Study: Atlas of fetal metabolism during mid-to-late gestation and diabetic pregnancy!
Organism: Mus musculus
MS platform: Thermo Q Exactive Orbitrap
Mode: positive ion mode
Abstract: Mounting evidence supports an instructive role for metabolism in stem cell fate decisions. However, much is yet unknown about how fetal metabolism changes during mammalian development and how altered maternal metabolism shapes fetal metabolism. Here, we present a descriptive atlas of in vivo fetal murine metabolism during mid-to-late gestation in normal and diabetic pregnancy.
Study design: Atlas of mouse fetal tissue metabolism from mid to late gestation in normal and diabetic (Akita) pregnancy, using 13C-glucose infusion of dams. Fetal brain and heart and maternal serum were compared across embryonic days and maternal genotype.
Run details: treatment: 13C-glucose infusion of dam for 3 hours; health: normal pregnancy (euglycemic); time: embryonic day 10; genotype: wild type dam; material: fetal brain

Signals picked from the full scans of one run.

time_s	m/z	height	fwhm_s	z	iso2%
790	298.2725	7.8e3	20	-	-
793	137.0703	1.7e5	30	1	-
793	215.0151	1.2e4	111	-	-
793	160.1324	1.0e4	338	-	-
793	205.0033	8.3e3	206	-	-
793	240.9238	8.0e3	125	-	-
793	210.0601	6.9e3	101	-	-
793	198.0064	6.3e3	189	-	-
797	175.1273	1.1e5	40	-	-
797	175.1309	2.2e4	17	-	-
797	212.0694	1.9e4	34	-	-
797	421.3196	1.1e4	92	-	-
797	176.9607	9.5e3	202	-	-
797	250.1788	7.9e3	199	-	-
797	710.2170	7.4e3	44	-	-
797	206.1015	7.3e3	268	-	-
797	313.9816	6.7e3	83	-	-
797	391.9582	6.6e3	48	-	-
797	111.1167	5.8e3	91	-	-
800	220.9240	1.9e4	244	-	-
800	320.2162	9.7e3	48	-	-
800	183.9740	7.4e3	56	-	-
800	227.1992	6.5e3	150	-	-
800	299.2564	5.8e3	52	-	-
804	212.1258	6.4e4	44	-	-
804	201.9718	2.3e4	247	-	-
804	189.1205	1.2e4	34	-	-
804	244.9318	7.4e3	73	-	-
804	134.0805	7.4e3	275	-	-
804	198.9423	7.0e3	213	-	-
804	150.0259	7.0e3	272	-	-
804	300.2001	6.8e3	31	-	-
804	314.1776	6.4e3	62	-	-
804	331.1715	5.6e3	17	-	-
807	203.0056	4.8e4	226	-	-
807	451.1170	3.5e4	20	-	-
807	217.9489	1.8e4	271	-	-
807	242.9980	1.7e4	250	-	-
807	189.1482	1.5e4	24	-	-
807	165.0697	1.1e4	308	-	-
807	158.9212	1.0e4	216	-	-
807	244.0322	9.1e3	168	-	-
807	180.9032	8.2e3	171	-	-
810	142.9474	8.3e4	299	-	-
810	211.1157	5.2e4	27	1	-
810	189.1608	3.3e4	17	-	-
810	223.9532	2.2e4	278	-	-
810	189.1412	1.9e4	20	-	-
810	252.1620	1.8e4	31	-	-
810	473.0990	1.6e4	17	-	-
810	189.2035	1.6e4	27	-	-
810	354.0338	1.4e4	216	-	-
810	233.0974	1.4e4	24	-	-
810	252.1289	1.3e4	27	-	-
810	189.1562	1.0e4	14	-	-
810	239.9312	9.8e3	275	-	-
810	309.0923	9.6e3	55	-	-
810	244.2255	7.4e3	312	-	-
810	201.1227	6.1e3	275	-	-
810	288.2516	6.0e3	77	-	-
810	354.2829	5.9e3	79	-	-
810	245.1483	5.7e3	17	-	-
810	134.0442	5.0e3	24	-	-
814	190.1308	7.3e4	27	-	-
814	144.1125	4.7e4	27	-	-
814	400.2207	2.9e4	24	-	-
814	172.1071	1.2e4	24	-	-
814	233.1230	9.4e3	17	-	-
814	251.0952	9.2e3	17	-	-
814	272.2571	5.2e3	31	-	-
817	189.1638	3.2e4	14	-	-
817	189.0633	1.3e4	24	-	-
817	173.1162	1.0e4	315	-	-
817	167.1058	9.5e3	332	-	-
817	189.0985	9.3e3	20	-	-
817	193.0008	8.5e3	189	-	-
817	202.1431	7.1e3	285	-	-
817	204.0067	5.9e3	53	-	-
817	353.2049	5.6e3	130	-	-
817	221.0731	4.8e3	14	-	-
817	216.1949	4.4e3	28	-	-
821	212.0899	1.2e5	31	-	-
821	212.0132	2.2e4	31	-	-
821	163.0321	2.2e4	308	-	-
821	178.9853	1.0e4	149	-	-
821	76.0396	5.1e3	35	-	-
824	103.0866	7.1e3	65	-	-
824	189.1681	7.1e3	21	-	-
824	396.9134	5.7e3	55	-	-
824	136.1115	4.5e3	32	-	-
827	187.1321	5.0e3	63	-	-
831	469.0183	9.4e3	25	-	-
831	89.0711	8.3e3	302	-	-
831	300.8422	8.0e3	18	-	-
831	344.9268	7.5e3	21	-	-
831	226.1066	6.5e3	268	-	-
831	284.1952	4.7e3	18	-	-
831	104.0741	4.6e3	92	-	-
834	257.9313	2.8e5	25	-	-
834	262.8867	8.3e4	25	-	-
834	274.9577	7.8e4	25	-	-
834	279.9132	4.1e4	28	-	-
834	284.8685	4.0e4	28	-	-
834	306.8503	1.2e4	28	-	-
834	325.8944	1.1e4	25	-	-
834	366.9084	1.0e4	25	-	-
834	320.9263	8.9e3	28	-	-
834	360.9040	8.3e3	21	-	-
834	218.1375	7.9e3	285	-	-
834	473.9730	6.8e3	21	-	-
834	278.8603	6.3e3	14	-	-
838	201.1115	8.2e3	298	-	-
838	171.0877	6.2e3	95	-	-
838	167.0462	5.3e3	53	-	-
838	306.1795	5.2e3	28	-	-
842	270.1796	7.5e3	220	-	-
845	190.9565	4.9e3	46	-	-
852	212.0568	3.5e4	32	-	-
852	382.1981	5.3e3	46	-	-
852	274.2724	5.2e3	74	-	-
852	206.1382	4.2e3	53	-	-
852	119.0852	4.0e3	21	-	-
856	359.8789	4.0e4	25	-	-
856	400.8936	1.9e4	21	-	-
856	405.8481	1.0e4	25	-	-
856	342.2001	7.7e3	161	-	-
856	118.0903	5.1e3	49	-	-
859	337.8970	1.6e5	25	-	-
859	354.9235	1.1e5	25	-	-
859	342.8525	4.5e4	25	-	-
859	364.8342	3.8e4	25	-	-
859	386.8158	9.9e3	21	-	-
859	468.8563	7.4e3	18	-	-
859	91.0541	6.0e3	74	-	-
859	272.2569	5.5e3	92	-	-
859	172.1091	5.1e3	56	-	-
859	287.2198	5.1e3	35	-	-
859	316.1600	4.8e3	56	-	-
859	134.0442	4.7e3	25	-	-
859	218.8943	4.4e3	46	-	-
866	249.1949	5.0e3	21	-	-
870	104.0590	7.1e3	161	-	-
870	213.0640	4.8e3	81	-	-
870	536.1620	4.7e3	43	-	-
870	284.1952	4.3e3	35	-	-
873	122.0059	4.9e4	302	-	-
873	213.1839	5.0e3	74	-	-
877	384.2188	5.9e3	147	-	-
877	103.0865	5.9e3	77	-	-
877	570.9955	4.6e3	28	-	-
877	205.1174	4.6e3	28	-	-
880	118.0496	5.2e3	32	-	-
884	179.0096	4.2e3	28	-	-
887	314.1774	4.2e3	39	-	-
891	434.8897	2.1e4	25	-	-
891	417.8628	1.1e4	28	-	-
891	497.8850	9.8e3	25	-	-
891	312.9985	7.6e3	261	-	-
895	439.8451	7.3e3	14	-	-
895	221.0222	5.8e3	174	-	-
895	129.0906	4.9e3	21	-	-
895	354.2827	4.4e3	21	-	-
898	154.0855	5.4e3	67	-	-
898	406.2203	4.3e3	42	-	-
898	161.0913	4.3e3	32	-	-
905	252.0474	5.7e3	105	-	-
909	274.0554	2.3e4	275	-	-
909	171.9921	9.4e3	60	-	-
909	156.9898	9.3e3	213	-	-
909	288.2516	5.2e3	60	-	-
909	232.1896	5.0e3	49	-	-
909	193.1425	5.0e3	71	-	-
909	198.1481	4.5e3	39	-	-
909	199.0136	4.4e3	28	-	-
909	135.0799	4.4e3	17	-	-
912	204.1221	2.2e4	98	-	-
912	192.1586	1.4e4	39	-	-
912	277.0934	7.8e3	224	-	-
912	113.0707	5.8e3	196	-	-
912	376.8899	5.5e3	32	-	-
912	130.0646	4.7e3	53	-	-
912	244.9322	4.4e3	25	-	-
916	212.0629	4.6e4	28	-	-
916	291.0669	1.4e4	278	-	-
916	201.1585	9.7e3	338	-	-
916	218.8943	5.6e3	35	-	-
916	81.0172	5.4e3	18	-	-
919	141.0502	5.8e4	318	1	-
919	259.9614	7.5e3	230	-	-
919	123.0067	7.5e3	265	-	-
919	454.8672	7.4e3	216	-	-
919	124.0034	6.8e3	258	-	-
919	220.1765	6.1e3	179	-	-
919	222.9452	4.4e3	25	-	-
923	212.1284	6.2e4	25	-	-
923	100.0393	5.5e3	141	-	-
923	240.9967	5.1e3	42	-	-
923	138.0656	4.9e3	60	-	-
923	213.1224	4.8e3	60	-	-
926	275.0895	2.7e4	277	-	-
